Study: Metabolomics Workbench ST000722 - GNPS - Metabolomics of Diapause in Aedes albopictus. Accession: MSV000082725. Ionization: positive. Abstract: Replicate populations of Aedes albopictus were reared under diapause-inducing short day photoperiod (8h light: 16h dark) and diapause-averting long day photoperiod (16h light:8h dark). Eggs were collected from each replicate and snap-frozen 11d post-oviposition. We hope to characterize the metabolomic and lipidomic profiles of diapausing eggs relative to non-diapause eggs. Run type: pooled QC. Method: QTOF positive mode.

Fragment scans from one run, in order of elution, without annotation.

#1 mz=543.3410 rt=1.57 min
strong (>30%): 543.345 456.288
medium (5-30%): 483.129 59.064 156.136
weak (<5%): 129.100

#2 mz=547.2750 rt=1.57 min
strong (>30%): 530.377 547.273
medium (5-30%): 292.233 119.086 404.245 291.231 336.251 133.085 184.075 59.065 134.087 177.111 403.244 247.209

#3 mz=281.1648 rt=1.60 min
strong (>30%): 151.027 150.026 149.022 281.163
medium (5-30%): 207.090 206.086 123.044
weak (<5%): 122.029 121.026 93.034

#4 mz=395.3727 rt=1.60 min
strong (>30%): 395.375
medium (5-30%): 308.294 294.179 377.128
weak (<5%): 350.299 377.318 378.333 350.318 325.308 293.187 117.101 350.329

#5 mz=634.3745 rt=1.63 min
strong (>30%): 574.379 189.120 184.074 339.203 617.412
medium (5-30%): 88.112 617.436 617.197 574.196 293.183 133.085 379.102 617.280 556.150

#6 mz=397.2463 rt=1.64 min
strong (>30%): 277.201 397.242 337.235
medium (5-30%): 59.062 315.167 339.342 271.144 337.210 337.267 278.206 296.177 337.291
weak (<5%): 379.303 295.169

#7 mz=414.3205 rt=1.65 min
strong (>30%): 294.184 293.179 414.318 397.295
medium (5-30%): 271.153 354.204
weak (<5%): 312.194 121.066 353.198 354.236 133.085

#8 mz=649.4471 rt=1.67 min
strong (>30%): 649.451
medium (5-30%): 589.377
weak (<5%): 629.391 394.266 371.250 293.177 632.457 605.385 629.416 605.359 589.248

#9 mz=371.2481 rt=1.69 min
strong (>30%): 371.247
medium (5-30%): 355.217 356.225 293.180
weak (<5%): 341.198 340.192 59.062 339.185 354.329 353.195 228.131

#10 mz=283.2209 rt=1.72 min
strong (>30%): 114.960 227.088 171.020
medium (5-30%): 69.071 102.966 151.028 265.219 223.049 152.028

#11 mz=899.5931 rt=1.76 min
strong (>30%): 839.578 645.374
weak (<5%): 544.314 645.259

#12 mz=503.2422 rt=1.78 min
strong (>30%): 460.256 340.294
medium (5-30%): 272.200 164.005 445.335 120.965 486.351 459.262 59.062 459.241 445.315 119.086 214.158 339.287

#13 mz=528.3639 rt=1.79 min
strong (>30%): 528.364
medium (5-30%): 469.293 339.288 492.247
weak (<5%): 345.297 431.190 289.267 131.010 339.308 119.087 371.237 492.285 511.300 510.308

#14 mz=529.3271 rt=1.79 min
strong (>30%): 529.330
medium (5-30%): 473.125 470.289 59.062 340.289
weak (<5%): 346.315 371.270 512.307 251.124 469.285 416.214 512.390 126.137 493.225

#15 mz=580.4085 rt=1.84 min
strong (>30%): 522.356 302.145 301.138
medium (5-30%): 184.072 459.210 518.255 520.256
weak (<5%): 550.146 520.298 434.158 539.156 534.313

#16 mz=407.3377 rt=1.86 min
strong (>30%): 301.140 347.178 129.103 349.205 347.198
medium (5-30%): 129.112 325.222 87.050

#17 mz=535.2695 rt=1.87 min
strong (>30%): 535.274
medium (5-30%): 475.191 59.063
weak (<5%): 533.566 293.116 520.327 477.204

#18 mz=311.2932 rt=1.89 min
strong (>30%): 311.296 279.229 219.174 221.115
medium (5-30%): 135.042 220.175 293.237 161.093 252.238 195.177 294.199 179.150 293.182 293.220

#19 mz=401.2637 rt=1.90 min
strong (>30%): 401.265 341.184
medium (5-30%): 319.199 342.269
weak (<5%): 281.180 85.030 59.061 343.193 240.242 341.089 303.218 383.346 88.112 86.031

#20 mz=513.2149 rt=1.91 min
strong (>30%): 457.150 513.217
medium (5-30%): 250.984
weak (<5%): 453.153

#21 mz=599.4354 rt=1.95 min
strong (>30%): 319.193 599.432

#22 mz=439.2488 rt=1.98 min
strong (>30%): 319.194 439.251
medium (5-30%): 379.222 366.305 320.191 379.153 135.080 207.111 159.115
weak (<5%): 133.063 305.192 107.084

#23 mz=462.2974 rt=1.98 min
strong (>30%): 462.295
medium (5-30%): 445.225 402.205 429.076 445.252 341.020 402.193 445.349 445.107
weak (<5%): 147.066 445.199 325.049 184.147

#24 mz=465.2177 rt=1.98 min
strong (>30%): 235.148 331.140
medium (5-30%): 225.063 237.167 220.132 220.115 119.085 405.184 149.055 405.240 235.168 197.062 325.221 295.118

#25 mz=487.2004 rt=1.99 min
strong (>30%): 487.207
medium (5-30%): 219.054 427.252 427.223 293.183 367.215
weak (<5%): 219.069 353.146 59.063 209.074 353.127 293.168

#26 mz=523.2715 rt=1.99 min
strong (>30%): 523.267 184.072 505.348
medium (5-30%): 185.075 59.064 104.107
weak (<5%): 463.294 521.701 86.095

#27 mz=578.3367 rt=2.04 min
strong (>30%): 578.339 518.261
medium (5-30%): 457.197 88.112 272.200 405.285 561.280 533.296 174.131 518.217
weak (<5%): 449.150 569.919 300.294 437.313

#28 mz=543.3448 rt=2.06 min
strong (>30%): 543.347 487.162
medium (5-30%): 485.352 59.063 483.202
weak (<5%): 485.369 87.055

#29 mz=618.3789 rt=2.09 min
strong (>30%): 618.380
medium (5-30%): 88.113
weak (<5%): 533.351 531.268 531.287 474.265 119.088 601.312 469.359 533.320 609.892 601.438

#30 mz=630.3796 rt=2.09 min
strong (>30%): 630.379
medium (5-30%): 548.309 532.339 531.275 527.210 473.275 613.484 301.137
weak (<5%): 119.085 613.327 489.244 397.202 455.329 595.423
